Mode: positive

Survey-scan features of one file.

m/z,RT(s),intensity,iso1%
102.503,778,3.9e0,-
127.965,778,1.0e1,-
115.970,779,3.5e1,-
108.027,779,8.1e0,-
155.984,779,7.1e0,-
110.021,779,4.1e1,-
100.013,779,1.9e1,-
144.991,779,1.6e1,-
114.969,779,7.8e0,-
113.018,780,3.1e1,-
146.982,780,6.1e0,-
141.001,780,4.3e1,-
117.964,780,1.5e1,-
101.070,781,2.0e1,-
178.997,781,1.7e1,-
590.411,781,1.1e1,-
108.963,781,6.8e0,-
171.151,781,6.1e0,-
434.239,781,6.1e0,-
385.299,781,7.4e1,-
619.433,781,9.1e0,-
111.521,782,5.8e1,-
143.964,782,5.8e1,-
114.017,782,1.0e1,-
742.475,782,9.1e0,-
112.520,782,2.9e1,-
547.364,782,1.2e1,-
526.578,782,5.1e0,-
335.265,783,3.6e1,-
433.235,783,1.7e1,-
144.980,783,1.4e1,-
350.323,783,5.1e0,-
154.977,783,4.8e1,-
158.965,783,3.5e1,-
182.971,784,7.4e1,-
108.966,784,1.2e1,-
158.969,785,4.1e1,-
113.015,785,3.5e1,-
128.954,785,2.0e1,-
151.968,786,1.4e1,-
114.017,786,1.0e1,-
113.969,786,3.2e1,-
140.991,787,3.9e1,-
184.992,788,7.1e1,-
112.522,788,2.6e1,-
125.962,788,1.8e1,-
100.958,788,6.1e0,-
140.956,789,2.3e1,-
145.958,789,2.3e1,-
139.021,789,1.1e1,-
158.967,790,3.9e1,-
112.964,790,8.5e0,-
101.505,790,8.1e0,-
115.969,791,4.4e1,-
241.890,791,2.9e1,-
604.226,791,1.8e1,-
102.505,791,7.1e0,-
169.987,791,7.1e0,-
143.962,791,5.2e1,-
338.287,792,5.6e1,-
279.212,792,1.9e1,-
114.068,792,1.1e1,-
263.234,792,8.3e0,-
113.966,793,3.6e1,-
137.965,793,2.2e1,-
144.979,793,1.7e1,-
101.016,793,7.1e0,-
100.014,794,2.0e1,-
138.991,794,1.6e1,-
473.152,794,1.5e1,-
471.125,794,1.1e1,-
515.358,794,1.0e1,-
124.962,794,1.0e1,-
113.016,795,3.2e1,-
508.318,795,8.0e0,-
142.990,795,2.6e1,-
443.329,795,1.0e1,-
184.990,796,7.1e1,-
141.981,796,7.1e1,-
140.993,796,4.8e1,-
491.277,796,3.7e1,-
151.987,796,1.1e1,-
531.281,796,1.1e2,-
110.017,796,3.1e1,-
225.002,796,1.6e1,-
482.410,797,2.5e1,-
117.961,797,1.5e1,-
108.962,797,8.2e0,-
115.967,797,3.5e1,-
526.426,797,3.4e1,-
165.982,797,2.4e1,-
639.158,797,4.1e0,-
144.994,798,1.0e1,-
167.977,798,5.2e0,-
139.992,798,9.7e1,-
143.964,799,6.0e1,-
154.975,799,5.1e1,-
112.960,799,7.1e0,-
182.972,799,6.3e1,-
110.021,799,3.6e1,-
